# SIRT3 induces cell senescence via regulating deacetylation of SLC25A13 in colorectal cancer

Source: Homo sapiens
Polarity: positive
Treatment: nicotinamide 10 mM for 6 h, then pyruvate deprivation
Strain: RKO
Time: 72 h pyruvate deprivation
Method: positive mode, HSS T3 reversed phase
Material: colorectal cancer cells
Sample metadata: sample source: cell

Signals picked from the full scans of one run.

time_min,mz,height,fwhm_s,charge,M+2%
6.02,76.770,6.4e5,14,-,-
6.02,269.565,5.8e5,9,-,-
6.02,364.063,5.7e5,25,-,-
6.02,364.115,5.3e5,15,-,-
6.02,538.125,4.4e5,11,-,-
6.02,246.132,3.9e5,36,-,-
6.02,315.079,3.6e5,14,-,-
6.04,79.055,1.0e6,4,-,-
6.04,669.074,3.4e5,8,-,-
6.05,311.122,4.5e5,12,-,-
6.05,307.259,4.4e5,16,-,-
6.05,135.116,3.9e5,10,-,-
6.10,298.113,4.9e5,11,-,-
6.22,113.034,5.8e6,23,-,-
6.22,100.112,1.1e6,13,-,-
6.22,287.220,3.6e5,119,-,-
6.26,271.225,4.3e5,223,-,-
6.28,172.096,7.1e5,28,-,-
6.28,140.070,6.2e5,27,-,-
6.32,107.950,1.4e6,250,-,-
6.34,192.979,4.3e5,31,-,-
6.34,123.117,3.8e5,125,-,-
6.44,115.075,5.8e5,4,-,-
6.46,127.111,8.7e5,259,-,-
6.47,102.055,3.3e6,115,1,-
6.47,110.060,1.7e6,126,-,-
6.47,130.086,1.7e6,182,-,-
6.52,111.117,1.1e6,390,-,-
6.53,223.093,2.0e6,14,-,-
6.53,206.066,3.7e5,12,-,-
6.55,97.065,8.4e5,388,-,-
6.58,139.963,4.6e5,20,-,-
6.65,115.075,5.9e5,22,-,-
6.68,81.045,3.5e5,120,-,-
6.71,171.992,3.5e5,119,-,-
6.77,109.101,1.3e6,394,-,-
6.77,125.096,4.6e5,267,-,-
6.79,115.050,1.3e6,128,-,-
6.79,139.111,5.2e5,265,-,-
6.79,88.023,3.5e5,7,-,-
6.80,143.033,2.6e6,125,-,-
6.80,515.208,3.7e5,8,-,-
6.83,112.050,3.9e6,13,1,-
6.83,258.107,2.6e6,14,1,-
6.83,113.096,3.9e5,252,-,-
6.83,187.143,3.6e5,20,-,-
6.86,115.075,5.6e5,29,-,-
6.92,159.065,3.6e5,252,-,-
6.99,201.065,3.8e5,13,-,-
7.01,193.067,1.9e6,14,-,-
7.01,170.065,7.3e5,12,-,-
7.01,323.062,5.0e5,31,-,-
7.01,203.138,4.4e5,19,-,-
7.03,385.127,9.0e5,13,1,-
7.06,198.086,4.7e5,14,-,-
7.07,189.123,6.4e5,16,-,-
7.07,261.143,4.7e5,13,-,-
7.09,391.282,5.4e5,256,-,-
7.16,140.070,6.5e5,41,-,-
7.16,369.350,3.6e5,119,-,-
7.18,135.945,2.4e6,261,-,-
7.18,98.097,1.5e6,265,-,-
7.18,151.061,6.7e5,43,-,-
7.19,102.091,5.2e6,245,-,-
7.19,99.044,2.2e6,116,-,-
7.21,119.085,7.9e5,258,-,-
7.22,121.122,1.9e6,119,1,-
7.22,116.115,1.1e6,350,-,-
7.22,83.086,9.0e5,358,-,-
7.27,251.063,8.5e5,14,-,-
7.27,239.101,6.1e5,16,-,-
7.30,90.063,1.3e6,294,-,-
7.34,113.060,6.5e5,12,-,-
7.39,91.058,1.1e6,365,-,-
7.42,137.132,3.2e6,116,-,-
7.43,115.036,9.6e5,24,1,-
7.45,104.107,2.2e6,34,1,-
7.49,115.075,5.7e5,14,-,-
7.51,177.992,4.9e5,249,-,-
7.51,105.003,3.8e5,45,-,-
7.54,76.048,9.3e5,122,-,-
7.54,102.099,5.1e5,118,-,-
7.55,137.070,1.3e6,31,-,-
7.57,95.086,1.3e6,116,-,-
7.57,116.107,8.1e5,121,-,-
7.57,103.112,6.0e5,115,-,-
7.58,115.075,4.9e5,6,-,-
7.58,128.019,4.2e5,45,-,-
7.60,87.081,3.6e6,128,-,-
7.60,107.049,2.0e6,144,-,-
7.60,103.075,1.9e6,251,-,-
7.60,85.065,1.8e6,118,1,-
7.60,223.063,1.6e6,249,-,-
7.60,91.039,8.5e5,121,-,-
7.60,297.081,5.7e5,114,-,-
7.60,148.039,5.4e5,255,-,-
7.60,148.060,5.3e5,31,-,-
7.60,257.246,3.5e5,247,-,-
7.61,105.070,5.3e5,256,-,-
7.61,175.976,4.4e5,113,-,-
